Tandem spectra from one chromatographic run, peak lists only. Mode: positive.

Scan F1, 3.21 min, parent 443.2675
main peaks (above 25% of base peak)	309.2102, 323.2273, 443.2663
other peaks (below 25%)	112.9945, 324.2224, 327.2211, 365.2332, 383.2463, 383.2800, 385.2397, 401.2539, 426.3304, 426.3799

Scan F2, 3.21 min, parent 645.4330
main peaks (above 25% of base peak)	301.1415
other peaks (below 25%)	301.0735, 367.2821

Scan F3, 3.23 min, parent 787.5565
main peaks (above 25% of base peak)	443.2677, 727.5372, 787.5608
other peaks (below 25%)	309.2114, 365.2571, 383.2483, 401.2612, 441.8610, 475.2865, 475.3076, 503.1974, 602.5281, 635.5001, 653.5071, 667.4992, 667.5228, 727.4430, 727.4736, 770.4656, 785.0770

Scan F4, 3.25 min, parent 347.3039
main peaks (above 25% of base peak)	329.2903, 347.3010
other peaks (below 25%)	55.0545, 57.0814, 69.0449, 81.0714, 98.9867, 110.1015, 174.9934, 176.9969, 185.1683, 186.1616, 221.1624, 253.2643, 254.0011, 263.1542, 286.9921, 306.2844, 327.3055

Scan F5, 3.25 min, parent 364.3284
main peaks (above 25% of base peak)	57.0722, 149.0225, 150.0262, 248.1344, 323.2264, 329.2943, 347.3051
other peaks (below 25%)	58.0759, 81.0709, 83.0859, 84.0854, 85.1032, 95.0858, 98.1006, 99.1172, 100.1229, 121.0278, 122.0295, 123.1118, 137.1297, 247.1324, 252.0546, 253.2504, 254.2583, 255.2528, 265.1475, 266.1414, 272.2696, 273.2765, 327.2647, 327.3055, 328.2985, 329.1896, 346.3108, 347.1866, 364.3319

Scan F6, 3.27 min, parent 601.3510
main peaks (above 25% of base peak)	189.0541, 471.2167, 601.3523
other peaks (below 25%)	135.0423, 161.0604, 161.0940, 215.1044, 253.1585, 256.1079, 281.1513, 293.1556, 295.0960, 321.1485, 335.1605, 363.1544, 413.3198, 443.2171, 453.2152, 481.2113, 541.2428

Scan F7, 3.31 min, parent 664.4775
main peaks (above 25% of base peak)	149.0231, 205.0855, 279.1586, 385.2354, 386.2381
other peaks (below 25%)	163.1475, 173.1328, 175.1473, 181.1583, 191.1423, 193.1581, 198.1861, 209.1553, 209.1770, 211.1675, 227.1638, 228.1951, 244.1910, 279.0935, 301.1419, 302.1436, 386.3258, 440.2010, 495.2654, 496.2693, 549.4813, 551.3282, 552.3319, 604.1628, 604.2252, 608.3972, 647.3822

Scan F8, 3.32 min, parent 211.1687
main peaks (above 25% of base peak)	119.0758, 169.0997, 175.1517, 193.1519, 211.1652
other peaks (below 25%)	55.0559, 81.0743, 88.1207, 97.0984, 127.0468, 133.1006, 151.1490, 194.1359

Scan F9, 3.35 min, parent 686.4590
main peaks (above 25% of base peak)	149.0232, 279.1592, 391.2843, 408.3065, 686.4638
other peaks (below 25%)	113.1326, 167.0314, 192.1401, 205.0861, 206.1574, 220.1704, 221.1759, 250.1778, 261.1451, 261.1565, 266.1727, 270.3155, 296.1998, 296.2983, 296.3346, 301.1397, 301.1532, 362.3022, 363.3121, 408.3387, 626.3373, 669.5024

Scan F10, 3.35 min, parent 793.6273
main peaks (above 25% of base peak)	221.1697, 250.1758, 408.3010, 793.6334
other peaks (below 25%)	149.0230, 178.1212, 220.1656, 248.1504, 249.1642, 266.1720, 270.3068, 294.1705, 362.3080, 391.2631, 391.2994, 403.2256, 431.2479, 608.5666

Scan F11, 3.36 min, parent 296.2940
main peaks (above 25% of base peak)	149.0229, 296.2932
other peaks (below 25%)	121.0287, 205.0852, 279.1591

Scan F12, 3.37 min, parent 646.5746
main peaks (above 25% of base peak)	256.2998, 646.5732
other peaks (below 25%)	135.0437, 189.0529, 215.1039, 256.1128, 270.3092, 282.3241, 295.0940, 301.1387, 302.1329, 302.1552, 321.1480, 363.2551, 368.3571, 471.2176, 505.4256, 526.2469, 601.3422, 628.4095

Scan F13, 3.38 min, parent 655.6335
main peaks (above 25% of base peak)	270.3149, 655.6353
other peaks (below 25%)	377.3169, 582.2742, 638.3376

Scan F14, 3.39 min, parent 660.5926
main peaks (above 25% of base peak)	270.3152, 660.5939
other peaks (below 25%)	149.0219, 391.2840

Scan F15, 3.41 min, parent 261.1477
main peaks (above 25% of base peak)	98.9759, 158.9968, 159.9961, 160.0354
other peaks (below 25%)	54.9894, 99.9751, 139.9975, 140.0109, 141.0047, 159.0390, 244.1181

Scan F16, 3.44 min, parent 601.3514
main peaks (above 25% of base peak)	215.1061, 295.0967, 471.2166, 601.3508
other peaks (below 25%)	121.0631, 135.0447, 159.0498, 161.0621, 161.0976, 189.0541, 227.1033, 241.0862, 255.1004, 256.1089, 281.1497, 319.1699, 321.1579, 335.1664, 443.2203, 453.1985

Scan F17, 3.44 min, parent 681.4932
main peaks (above 25% of base peak)	681.4927
other peaks (below 25%)	89.0593, 97.1031, 133.0841, 177.1095, 341.3441, 397.2893, 398.2993, 496.2673, 551.3055, 552.3317, 608.3931, 664.4555, 664.5049, 672.9775, 673.0224, 679.2951, 679.3356

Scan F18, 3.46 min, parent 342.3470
main peaks (above 25% of base peak)	301.1414
other peaks (below 25%)	59.0617, 72.0804, 117.0185, 282.3177, 284.2953, 324.3293, 324.3663, 325.3088

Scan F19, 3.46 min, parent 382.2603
main peaks (above 25% of base peak)	322.2436, 324.3238, 333.2802, 354.3735
other peaks (below 25%)	59.0622, 59.0699, 97.1000, 98.9732, 102.1299, 103.1246, 103.1363, 104.0706, 111.1131, 125.1261, 131.0876, 243.1291, 294.2707, 294.2852, 308.2929, 324.3509, 347.3299, 354.4087, 364.3164, 364.3726, 365.3112, 365.3344, 365.3518

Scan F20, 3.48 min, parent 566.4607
main peaks (above 25% of base peak)	199.1694, 566.4624
other peaks (below 25%)	184.0803, 270.3129, 270.3306, 282.3033, 282.3151, 284.2911, 296.2983, 311.2964, 336.3225, 425.3621, 504.2103, 506.2772, 513.1842, 548.3484, 549.4264, 549.4545

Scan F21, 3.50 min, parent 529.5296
main peaks (above 25% of base peak)	256.2623, 529.5309
other peaks (below 25%)	139.1244, 395.2060

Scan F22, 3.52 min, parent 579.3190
main peaks (above 25% of base peak)	270.3146, 301.1400
other peaks (below 25%)	184.0744, 282.3163

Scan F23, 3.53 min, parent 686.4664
main peaks (above 25% of base peak)	149.0231, 279.1561, 296.3306, 391.2846
other peaks (below 25%)	71.0876, 113.1337, 167.0329, 205.0860, 261.1432, 270.3168, 296.2958, 390.0419, 390.0892, 408.3094

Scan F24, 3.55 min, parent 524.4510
main peaks (above 25% of base peak)	507.4263, 524.4457
other peaks (below 25%)	80.9493, 89.0584, 133.0817, 177.1273, 184.0735, 199.1622, 201.1711, 214.8851, 265.1474, 283.1792, 298.3082, 332.2957, 339.2971, 464.1968, 464.3033, 506.2751, 507.4543, 507.4731, 522.8401

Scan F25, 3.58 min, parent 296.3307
main peaks (above 25% of base peak)	149.0227, 296.3309
other peaks (below 25%)	55.0570, 57.0720, 69.0708, 83.0861, 97.1025, 121.0277, 205.0846, 279.1579

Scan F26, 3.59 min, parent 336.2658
main peaks (above 25% of base peak)	336.2643
other peaks (below 25%)	69.0740, 83.0870, 88.1160, 151.1015, 185.1189, 253.1533, 301.2846, 318.1793, 319.2794, 319.3065

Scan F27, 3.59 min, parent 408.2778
main peaks (above 25% of base peak)	149.0227, 391.2833, 408.2787
other peaks (below 25%)	57.0722, 71.0863, 111.0895, 113.1311, 121.0338, 167.0331, 195.1198, 221.1720, 250.1795, 261.1487, 279.1577, 298.3104, 346.2438, 348.2552

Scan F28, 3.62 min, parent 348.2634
main peaks (above 25% of base peak)	113.0553, 313.2580, 313.2778, 330.9970, 331.2938
other peaks (below 25%)	86.0989, 112.0732, 133.0954, 151.1521, 158.9042, 165.0446, 173.0990, 174.9890, 194.1502, 200.9874, 239.2369, 253.0002, 263.2346, 307.2817, 330.3079, 331.2741

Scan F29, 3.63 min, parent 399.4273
main peaks (above 25% of base peak)	102.1284, 298.3098
other peaks (below 25%)	59.0610, 60.0816, 88.1114, 101.1068, 105.0711, 175.0179, 195.1348, 197.0797, 199.0717, 256.9592, 280.2985, 297.3588, 301.1678, 316.1629, 317.1061, 338.9711, 339.0118, 381.3202, 381.3392, 382.3568

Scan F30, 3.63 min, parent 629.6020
main peaks (above 25% of base peak)	320.2939, 332.2935, 629.5987
other peaks (below 25%)	298.3115, 612.3661

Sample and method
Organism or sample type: Mus musculus
Material: dorsal root ganglia
Strain: C57BL/6
Treatment: control diet
Time: 24 weeks of age
Study: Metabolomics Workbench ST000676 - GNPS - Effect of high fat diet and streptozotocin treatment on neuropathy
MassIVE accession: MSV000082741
